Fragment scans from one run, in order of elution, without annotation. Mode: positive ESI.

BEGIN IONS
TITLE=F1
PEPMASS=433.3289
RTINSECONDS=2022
98.9838 100
210.9490 24
149.0226 21
208.9519 19
363.0234 9
345.0117 5
320.9170 5
238.9988 4
361.0231 4
313.2724 4
322.9147 3
362.0252 2
377.0898 2
END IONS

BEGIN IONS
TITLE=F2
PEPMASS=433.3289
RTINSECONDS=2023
293.1469 100
320.8539 87
275.0409 82
289.0633 78
127.0189 65
322.8867 64
141.0870 61
307.1672 50
345.0925 37
415.3678 35
388.2885 16
148.9295 14
433.3281 14
343.0392 12
210.9433 12
318.8997 10
321.8214 10
166.9842 10
377.1727 10
416.3102 9
344.1028 9
279.2219 8
END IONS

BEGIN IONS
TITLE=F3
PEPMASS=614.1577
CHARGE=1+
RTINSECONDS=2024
597.3138 100
596.6272 68
373.0624 37
357.0375 35
283.0469 27
297.0832 23
359.0869 21
358.0587 20
281.1248 19
299.1038 19
356.0562 17
372.0971 15
371.0301 13
298.1988 13
355.0267 12
554.4851 12
551.3383 11
595.3940 10
375.0540 8
581.0617 8
282.1673 8
577.9481 8
END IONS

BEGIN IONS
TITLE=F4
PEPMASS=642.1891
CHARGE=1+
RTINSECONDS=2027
624.4070 100
597.3459 97
299.0725 68
625.4628 56
373.0854 55
579.4468 52
623.5002 43
283.0731 42
281.2061 41
355.0726 40
357.1093 38
537.3993 33
375.0819 30
282.1074 30
596.4871 28
371.1765 26
496.4199 21
433.0884 21
543.4983 21
607.5006 20
525.4744 20
561.5073 19
END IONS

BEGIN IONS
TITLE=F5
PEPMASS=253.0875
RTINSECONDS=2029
235.2027 100
211.0124 67
195.0153 63
59.0733 39
217.2070 29
193.1166 19
207.2470 16
197.0761 12
225.1417 8
168.9802 8
177.1845 6
179.1084 6
165.1803 6
147.0956 5
109.0807 4
123.1510 3
175.1354 3
195.7975 2
167.1625 2
180.1202 2
211.8244 2
161.1577 2
END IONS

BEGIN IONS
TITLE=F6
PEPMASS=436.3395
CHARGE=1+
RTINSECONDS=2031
100.1116 100
98.9837 36
149.0222 18
324.2313 14
264.2678 11
123.0793 5
418.3364 5
109.1007 5
352.8300 4
113.0365 3
138.9880 3
209.1061 3
104.0560 3
247.9417 3
155.0986 3
253.2625 3
289.3304 3
END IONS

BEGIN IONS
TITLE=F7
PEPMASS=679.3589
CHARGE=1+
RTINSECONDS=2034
661.6436 100
662.4357 96
619.5416 45
494.4912 44
660.7979 43
615.6978 27
359.2392 25
616.6338 24
617.5826 23
559.4148 22
549.4362 22
621.4195 21
644.4244 21
605.6432 21
633.5637 19
585.2747 18
634.6325 17
493.5726 17
239.2694 16
603.5312 16
556.4308 14
195.0050 14
END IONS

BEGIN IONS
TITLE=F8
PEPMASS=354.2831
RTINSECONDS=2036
103.0574 100
175.0727 78
337.2561 33
266.9695 20
309.2188 3
339.1077 2
END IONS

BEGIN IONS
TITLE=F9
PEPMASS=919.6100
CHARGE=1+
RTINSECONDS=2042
901.7435 100
832.7026 84
757.6666 78
734.7445 40
809.4775 39
621.6450 35
859.6035 33
861.4131 31
500.5092 20
293.2997 17
641.3405 17
826.4603 15
876.4227 15
635.6195 14
774.1866 14
592.6243 14
658.3691 13
543.5701 13
397.3959 13
620.3541 13
729.0540 12
877.4055 12
END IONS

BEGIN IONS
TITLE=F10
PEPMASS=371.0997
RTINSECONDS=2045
195.0348 100
355.0679 29
285.0081 25
116.9675 15
329.0057 10
310.9952 10
268.9482 8
266.9977 4
353.0416 4
159.0140 3
192.8963 3
END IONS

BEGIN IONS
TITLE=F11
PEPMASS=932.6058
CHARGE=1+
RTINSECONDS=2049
914.6848 100
770.6644 79
672.5189 65
845.6863 64
380.2165 49
887.5759 47
648.2783 40
872.6323 40
627.9579 37
450.1984 33
874.5020 32
896.8561 31
669.5366 31
497.2222 29
902.7211 29
844.7910 29
838.3922 28
855.7461 28
728.6294 27
695.5604 23
813.8086 23
575.4287 19
END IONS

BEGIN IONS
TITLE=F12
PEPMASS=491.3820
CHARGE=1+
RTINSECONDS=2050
473.4396 100
491.3825 46
446.3814 39
474.4369 21
270.3060 16
428.3603 16
482.7959 14
435.3406 13
431.3669 13
445.4893 13
403.1923 13
433.3904 12
417.1722 12
455.5284 10
427.7587 10
329.2309 9
165.0779 8
403.9556 7
415.3249 7
392.4209 6
421.2456 6
432.2578 5
END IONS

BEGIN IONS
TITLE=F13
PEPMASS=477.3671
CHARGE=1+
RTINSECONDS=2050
221.0827 100
149.0444 69
109.1002 57
225.0405 51
459.2352 43
226.0414 41
95.0852 41
376.3806 36
463.9677 36
450.3756 35
184.8569 35
114.9443 35
423.8347 34
90.0500 33
100.0167 32
200.0947 32
330.3867 31
111.1505 29
END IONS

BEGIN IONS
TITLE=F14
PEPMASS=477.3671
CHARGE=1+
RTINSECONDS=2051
460.1896 100
432.3316 76
459.4597 52
370.1342 23
441.3777 18
431.4748 15
444.2344 7
417.3661 5
403.3171 5
222.0677 5
419.4201 5
221.0486 4
468.9367 4
369.1476 4
123.1655 3
296.1718 3
414.3413 3
443.4945 3
415.3158 3
421.2609 3
377.2895 3
193.0497 2
END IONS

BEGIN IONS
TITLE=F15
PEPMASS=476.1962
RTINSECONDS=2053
459.0899 100
431.3293 60
369.1361 21
443.1629 6
221.0576 5
295.1536 4
413.2105 3
END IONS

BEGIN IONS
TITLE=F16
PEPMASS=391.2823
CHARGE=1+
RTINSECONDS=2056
148.9817 100
279.1448 97
113.0604 31
261.0905 22
167.0326 21
373.3445 6
END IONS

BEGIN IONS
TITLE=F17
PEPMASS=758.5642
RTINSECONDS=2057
183.9952 100
281.0081 28
503.1244 25
429.0847 18
699.6190 15
504.1665 6
740.5701 5
340.9768 5
355.1721 4
698.6322 4
573.5525 4
282.0189 3
502.4225 3
617.5463 3
415.0849 3
496.4580 2
575.5348 2
299.0945 2
END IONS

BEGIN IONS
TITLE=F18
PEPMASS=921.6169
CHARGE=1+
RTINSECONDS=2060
903.6333 100
921.6284 70
877.7550 45
861.5952 38
847.7637 38
835.6964 37
834.7291 35
862.8104 27
714.6013 27
666.7775 25
645.6017 23
863.5985 22
651.7953 21
735.6101 21
775.7761 20
839.8323 19
636.0655 19
802.6152 19
606.4630 18
349.8464 18
573.0272 17
815.6196 15
END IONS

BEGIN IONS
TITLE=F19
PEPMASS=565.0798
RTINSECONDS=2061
371.0490 100
509.1964 34
547.4922 32
546.7228 19
548.4950 12
477.2666 10
505.5153 7
507.4583 6
480.2570 5
519.7216 4
403.1032 4
467.4048 4
447.3434 4
504.4478 4
520.3796 4
424.1503 3
503.5125 3
341.3707 3
455.3186 3
552.6989 3
442.3831 2
453.0854 2
END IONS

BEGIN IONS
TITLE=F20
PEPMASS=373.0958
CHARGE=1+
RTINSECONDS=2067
287.0049 100
285.0081 27
283.2617 24
357.0649 19
286.0087 17
268.9939 14
301.0562 10
116.9674 10
196.0379 10
195.0347 9
197.0405 8
283.0460 7
284.2644 5
187.0946 5
341.0327 4
355.2978 4
267.9998 4
266.9965 4
151.0410 3
330.0238 3
149.0433 3
111.0432 2
END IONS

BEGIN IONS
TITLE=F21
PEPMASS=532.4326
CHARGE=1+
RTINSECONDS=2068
100.1116 100
375.1700 37
431.2324 35
487.2955 6
259.1748 5
428.6548 5
273.0841 5
275.8212 5
96.0860 4
496.0795 4
359.0598 4
253.9756 4
179.8724 4
405.0823 4
220.1451 4
196.1331 4
122.8636 3
END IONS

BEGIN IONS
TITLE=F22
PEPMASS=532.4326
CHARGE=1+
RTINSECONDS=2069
487.3195 100
433.3062 60
515.4357 55
514.4688 24
431.3003 15
472.4663 12
469.3816 11
474.4504 7
195.1650 7
451.3606 5
497.3366 5
488.3801 4
468.7156 4
401.2245 3
269.1938 3
447.3804 3
133.0914 3
473.4447 3
327.3607 3
392.2444 3
307.1622 3
491.5122 3
END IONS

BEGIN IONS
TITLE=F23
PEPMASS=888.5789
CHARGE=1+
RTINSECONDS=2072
703.6465 100
800.4604 57
801.5923 47
870.7080 30
857.7256 25
828.6957 17
829.4791 15
455.4595 15
830.7850 15
456.3366 14
790.6820 11
685.6974 9
803.5046 9
852.8987 7
802.6035 7
825.7853 7
524.3583 6
814.6614 6
770.7518 6
767.4998 5
869.7212 5
574.1885 5
END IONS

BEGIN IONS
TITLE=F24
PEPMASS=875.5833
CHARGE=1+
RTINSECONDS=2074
690.5497 100
789.5005 53
788.6534 40
770.5428 39
857.6406 37
830.6453 20
787.5839 19
817.8176 18
815.5277 17
858.5559 16
524.3768 16
756.6462 15
552.5591 14
718.5573 10
591.3521 9
757.5730 8
362.2227 8
843.7472 8
801.7753 8
443.3889 8
291.2119 7
831.4958 6
END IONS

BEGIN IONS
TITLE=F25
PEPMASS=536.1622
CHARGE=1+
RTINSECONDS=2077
299.0601 100
281.0495 79
149.0440 56
415.0343 47
344.9741 22
359.0263 16
167.0544 13
221.0830 12
341.0157 10
223.0620 10
326.9637 6
239.0932 5
225.0415 4
147.0648 4
503.1041 3
355.0668 2
END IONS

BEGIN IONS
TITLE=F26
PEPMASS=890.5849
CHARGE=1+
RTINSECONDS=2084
705.6449 100
803.6711 51
872.8167 28
754.8153 17
832.7418 17
606.3072 17
831.3854 15
802.5663 14
651.7196 14
873.4877 13
845.7606 12
586.2543 12
485.2683 11
858.5872 10
792.8304 9
513.3145 8
458.3463 8
456.3817 8
846.7511 8
807.3893 7
806.1005 7
808.8607 6
END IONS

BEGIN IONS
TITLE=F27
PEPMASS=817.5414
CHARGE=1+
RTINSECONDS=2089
184.0720 100
219.1729 21
505.2309 19
185.0755 14
433.2307 14
195.0002 13
313.2716 11
163.1109 11
632.5642 11
336.1894 8
487.2224 7
415.2224 6
124.9989 4
213.0753 4
176.9901 4
342.1944 3
331.9035 3
327.9806 3
600.3920 3
91.8682 2
END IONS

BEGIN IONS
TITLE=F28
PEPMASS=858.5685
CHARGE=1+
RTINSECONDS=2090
207.9967 100
771.4833 52
673.5122 40
651.5314 22
120.9655 19
184.0719 15
487.2168 8
110.0210 3
770.4750 3
465.2486 3
93.0693 2
691.5133 2
95.0859 2
761.1786 2
229.9801 2
END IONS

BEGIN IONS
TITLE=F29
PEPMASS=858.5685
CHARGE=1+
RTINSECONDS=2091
673.6276 100
771.5868 58
651.5516 11
840.6537 7
760.6694 7
207.9363 6
770.9675 5
672.6746 3
674.5085 3
798.4475 2
655.5681 2
END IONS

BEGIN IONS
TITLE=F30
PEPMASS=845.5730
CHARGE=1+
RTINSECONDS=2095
219.1729 100
184.0724 28
217.1571 15
260.1633 7
346.1717 7
120.9660 6
506.2342 5
222.0122 5
179.1067 4
159.0785 3
152.8552 3
728.3503 3
585.7991 3
93.1168 3
316.0315 3
94.0308 3
629.3330 3
396.9911 3
479.3670 2
END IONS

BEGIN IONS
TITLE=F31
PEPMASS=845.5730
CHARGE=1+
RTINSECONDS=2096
564.3784 100
632.3096 72
219.1235 31
660.6681 21
346.1147 20
217.1047 13
827.5216 10
576.2315 9
688.4487 8
782.5652 8
507.2971 5
563.2926 3
659.7683 3
687.5729 3
203.0958 3
508.3593 3
END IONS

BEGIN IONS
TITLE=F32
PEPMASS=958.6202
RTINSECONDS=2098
940.9636 100
873.6090 80
623.5986 59
898.3163 56
871.5194 47
874.4198 29
926.7107 26
755.2035 23
900.1029 22
796.4994 21
773.7540 21
782.5742 19
937.0599 19
749.5490 18
770.7020 18
896.9115 17
305.1534 16
692.5536 14
619.6670 14
914.7954 14
590.5428 14
624.3730 13
END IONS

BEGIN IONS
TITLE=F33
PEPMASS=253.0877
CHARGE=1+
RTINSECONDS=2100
235.1185 100
210.9571 93
194.9928 70
192.9727 20
207.1514 16
217.2315 11
225.1278 10
151.0916 9
163.0611 7
197.1423 7
169.0488 6
139.0615 5
177.1251 5
141.0607 5
123.0507 4
189.1500 4
83.1032 4
236.0739 4
111.1223 3
153.1822 3
109.0374 2
136.9539 2
END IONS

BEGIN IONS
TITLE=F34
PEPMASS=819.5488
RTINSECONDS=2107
634.6685 100
481.3500 50
801.6444 25
459.2791 13
761.5820 7
632.9906 6
802.7042 6
759.6929 6
338.3701 5
783.7592 5
633.7727 5
433.3128 5
602.5089 5
776.3142 4
690.3767 4
337.3123 4
732.5746 4
760.6455 4
800.8690 4
635.9035 3
184.0144 3
482.2971 3
END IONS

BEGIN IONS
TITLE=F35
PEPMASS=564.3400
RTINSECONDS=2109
219.1731 100
260.1631 31
346.1743 23
END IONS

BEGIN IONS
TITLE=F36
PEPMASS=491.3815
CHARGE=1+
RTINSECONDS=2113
446.2933 100
473.3854 41
431.4621 21
445.3099 18
433.3067 14
474.4858 13
308.2091 9
375.2814 7
449.4127 7
403.0359 7
435.0066 6
455.7743 5
263.1524 5
447.1177 5
392.2772 5
427.3148 5
253.2677 5
414.1851 4
303.3461 4
402.0699 4
404.3421 4
222.1502 4
END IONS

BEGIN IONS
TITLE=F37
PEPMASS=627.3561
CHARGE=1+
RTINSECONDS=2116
341.3057 100
194.9751 19
609.4641 10
564.5295 5
269.2491 5
608.5549 4
203.1913 4
582.4751 4
569.5917 3
442.4069 3
610.4254 3
223.1001 3
567.4155 2
584.9585 2
187.1404 2
END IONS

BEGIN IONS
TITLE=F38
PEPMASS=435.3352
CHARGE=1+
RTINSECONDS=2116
98.9836 100
210.9488 19
149.0220 9
150.0259 8
109.1007 6
208.9503 6
435.3304 5
95.0847 4
212.9456 4
151.0278 3
356.3397 2
322.9203 2
206.1309 2
281.8431 2
111.0484 2
END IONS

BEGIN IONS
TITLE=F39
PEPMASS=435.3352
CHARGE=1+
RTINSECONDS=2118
291.1422 100
290.1658 89
141.0387 88
417.4147 83
277.2082 83
127.0949 77
276.1200 70
142.1446 63
322.8776 50
128.1013 47
295.1689 33
289.1448 33
320.8929 29
309.2555 29
99.1311 28
308.1534 26
294.1289 25
275.2213 24
324.9892 22
375.3305 16
129.1403 13
143.1471 12
END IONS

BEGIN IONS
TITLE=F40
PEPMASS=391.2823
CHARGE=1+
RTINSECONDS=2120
148.9236 100
279.1058 98
113.0287 30
260.9769 22
166.9424 18
373.3557 8
279.9857 3
374.3611 2
END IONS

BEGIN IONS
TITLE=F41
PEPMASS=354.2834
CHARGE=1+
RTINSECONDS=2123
103.0751 100
175.0827 67
337.2788 33
267.0202 17
336.3859 10
309.2308 3
END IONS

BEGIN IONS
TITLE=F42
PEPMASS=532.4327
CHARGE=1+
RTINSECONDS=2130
433.3199 100
487.2899 80
515.3774 30
514.4650 21
431.3052 11
469.4188 10
472.1654 8
474.2646 8
497.3790 4
289.2039 4
327.1970 4
451.2418 4
391.3719 3
307.2823 3
488.4297 3
432.1148 3
331.3325 3
496.3219 3
434.2181 2
416.3682 2
429.1978 2
336.1010 2
END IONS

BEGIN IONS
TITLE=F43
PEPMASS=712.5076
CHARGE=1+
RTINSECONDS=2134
694.5703 100
576.6107 86
614.4517 45
588.5492 35
695.5901 34
652.5125 29
649.5964 29
638.6859 24
155.0143 24
667.7540 22
301.2499 21
302.2307 20
376.3128 19
571.6229 19
394.3153 19
654.5439 17
527.4034 17
507.3693 17
263.2103 17
615.5861 17
455.2453 17
375.2518 16
END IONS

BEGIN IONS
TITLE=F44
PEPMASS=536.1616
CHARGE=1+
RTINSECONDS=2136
299.0602 100
281.0497 78
149.0440 57
415.0344 44
344.9742 23
359.0266 15
221.0831 13
167.0544 12
341.0160 11
223.0623 9
239.0934 6
326.9641 6
147.0647 4
225.0417 4
355.0684 3
503.1044 2
END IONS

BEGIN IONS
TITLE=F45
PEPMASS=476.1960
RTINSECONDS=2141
459.1093 100
369.1600 25
431.2806 17
443.1476 9
295.1236 6
221.1309 4
457.7112 4
413.3624 4
420.2684 3
END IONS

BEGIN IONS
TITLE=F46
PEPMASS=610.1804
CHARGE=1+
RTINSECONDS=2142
355.0676 100
285.0079 36
221.0827 29
299.0598 19
149.0439 18
281.0494 15
239.0933 14
400.9818 13
415.0344 8
418.9927 7
344.9746 6
266.9969 6
167.0544 4
225.0412 3
489.0548 2
184.0723 2
END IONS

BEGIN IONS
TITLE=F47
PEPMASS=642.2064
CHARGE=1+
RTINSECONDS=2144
355.0680 100
237.0780 45
285.0081 23
281.0502 19
299.0599 18
359.0273 18
223.0622 14
341.0181 11
149.0443 6
429.0864 5
371.0961 5
266.9969 5
221.0849 4
225.0428 4
415.0393 3
148.9715 3
97.0046 2
268.2382 2
287.9993 2
98.9285 2
END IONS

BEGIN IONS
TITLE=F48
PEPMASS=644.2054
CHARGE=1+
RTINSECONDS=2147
357.0654 100
355.0679 67
237.0775 62
356.0680 36
239.0743 27
285.0074 23
287.0046 22
361.0241 21
281.0507 18
299.0580 16
301.0572 15
238.0787 14
359.0273 13
223.0636 12
283.0457 11
221.0837 9
360.0274 8
97.9997 8
310.2194 7
430.3116 7
362.9940 6
225.0619 6
END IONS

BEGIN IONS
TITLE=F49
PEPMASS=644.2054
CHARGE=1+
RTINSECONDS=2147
595.0933 100
373.1430 30
357.0755 22
447.1429 22
609.1924 17
371.1346 17
355.0807 13
372.1615 11
356.0823 9
223.0375 9
579.0305 6
445.1253 6
446.1518 6
225.0276 4
593.4714 3
224.0727 3
207.0717 3
END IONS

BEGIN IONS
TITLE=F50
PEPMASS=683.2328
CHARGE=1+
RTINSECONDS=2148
665.5057 100
638.3391 75
498.4234 41
664.6866 41
624.8350 32
637.4797 27
625.5939 27
619.7327 24
559.5637 23
666.4958 21
585.4844 20
602.7477 18
607.5505 17
623.4525 16
609.6706 15
620.7335 15
495.3709 13
497.4872 13
367.1920 12
605.3423 11
563.5601 10
553.4442 10
END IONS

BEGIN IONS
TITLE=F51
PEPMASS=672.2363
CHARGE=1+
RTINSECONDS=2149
595.1091 100
357.1170 57
373.1255 46
447.1736 34
355.0857 34
371.1226 30
356.0938 24
609.2014 23
372.1227 21
445.1976 10
223.0591 10
446.1613 10
579.1879 7
225.0320 5
593.6222 5
431.1226 5
573.5233 4
224.0195 4
595.8242 3
207.0551 3
655.5424 3
370.3535 2
END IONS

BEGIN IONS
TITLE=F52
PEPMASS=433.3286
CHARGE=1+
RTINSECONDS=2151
275.0910 100
289.0771 98
141.0943 67
127.0803 59
85.1224 30
293.1709 23
307.1805 21
99.0965 14
148.9574 8
289.7981 4
323.0451 3
321.0043 2
END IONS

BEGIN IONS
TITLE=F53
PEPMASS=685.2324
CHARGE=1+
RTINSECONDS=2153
430.0910 100
429.0684 50
629.3523 37
355.1165 18
342.0945 17
667.5802 15
587.4888 14
356.1316 12
341.0205 9
666.5720 6
221.0416 5
668.4921 4
639.6044 4
281.0658 4
583.5955 3
597.3940 3
357.1028 3
625.5466 3
295.1552 3
479.4069 3
266.9951 3
520.0458 2
END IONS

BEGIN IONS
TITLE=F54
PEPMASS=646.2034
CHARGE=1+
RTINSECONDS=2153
597.1476 100
373.0669 23
357.0328 22
611.1021 21
596.5217 19
449.0971 18
375.0590 17
374.0674 13
359.0356 13
447.1179 10
358.0070 9
224.9702 8
581.2075 7
372.1395 5
448.1118 5
371.0705 5
223.0066 5
595.3799 4
356.0502 4
628.5660 4
355.0324 3
224.0755 3
END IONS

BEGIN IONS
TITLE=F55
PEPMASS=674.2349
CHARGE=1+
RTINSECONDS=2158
597.1580 100
357.0797 51
373.0938 41
375.0473 36
359.0855 32
611.1746 30
449.1741 27
596.3087 23
358.1777 22
374.0772 21
447.1646 16
448.2328 14
656.6140 13
356.0859 13
225.0798 12
372.1755 12
371.0821 10
355.0884 10
581.1918 8
222.9821 8
655.7516 8
657.5677 8
END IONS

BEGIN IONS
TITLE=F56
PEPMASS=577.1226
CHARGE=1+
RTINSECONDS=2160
559.5049 100
355.1160 90
221.1591 55
560.4691 48
558.6851 45
281.0613 43
415.1197 43
265.2151 41
489.2013 21
517.3755 20
503.3691 17
519.4877 17
531.5140 15
267.2066 14
239.1845 13
518.7538 12
541.6788 12
479.4352 11
447.4836 11
237.2509 11
532.3920 10
466.2711 9
END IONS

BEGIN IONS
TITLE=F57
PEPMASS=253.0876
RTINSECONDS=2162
210.9749 100
235.2567 99
194.9225 74
59.0549 35
193.1011 22
207.2302 22
217.1756 21
225.0802 14
177.1117 11
197.0459 11
168.8687 9
111.1318 6
137.1492 5
146.9691 5
165.2164 4
189.1588 4
125.0821 4
191.1048 4
155.0293 3
97.0056 3
141.0955 3
209.1066 3
END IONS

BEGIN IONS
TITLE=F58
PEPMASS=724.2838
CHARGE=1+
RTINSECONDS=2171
364.2823 100
706.6737 57
679.5726 37
539.5153 27
626.6686 26
361.3492 25
707.6658 21
365.2993 20
583.6688 20
625.7829 14
661.6840 14
705.6857 11
552.5139 11
664.5421 11
665.5472 10
360.2077 10
541.5588 9
593.3210 8
607.6030 8
666.4943 7
600.6237 7
650.7395 7
END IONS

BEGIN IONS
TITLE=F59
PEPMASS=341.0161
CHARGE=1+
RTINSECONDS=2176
323.2027 100
281.2040 64
325.0086 46
325.9562 42
322.3400 37
299.2497 29
295.2826 22
296.2090 16
285.2007 15
305.3463 15
253.2250 12
265.1616 11
279.6908 10
267.2060 9
283.1609 9
304.1929 9
298.3370 9
211.1287 8
300.0435 8
250.2345 8
183.1670 7
282.3284 7
END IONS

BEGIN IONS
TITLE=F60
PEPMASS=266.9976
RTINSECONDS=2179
249.2144 100
211.1658 27
169.1762 23
231.2269 21
123.0460 12
221.2625 12
239.2737 10
155.0308 9
207.1441 8
209.1311 8
225.2331 7
167.1192 6
165.1978 6
193.1853 5
99.0579 5
150.1443 5
149.1486 5
137.1222 4
161.1385 4
222.2064 4
121.0576 4
189.2154 3
END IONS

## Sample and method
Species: Mus musculus
Acquired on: LTQ Orbitrap Velos Pro
Run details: material: lung; time: 1 days; method: lipidomics LC-MS/MS positive mode, LTQ Orbitrap Velos Pro
Study: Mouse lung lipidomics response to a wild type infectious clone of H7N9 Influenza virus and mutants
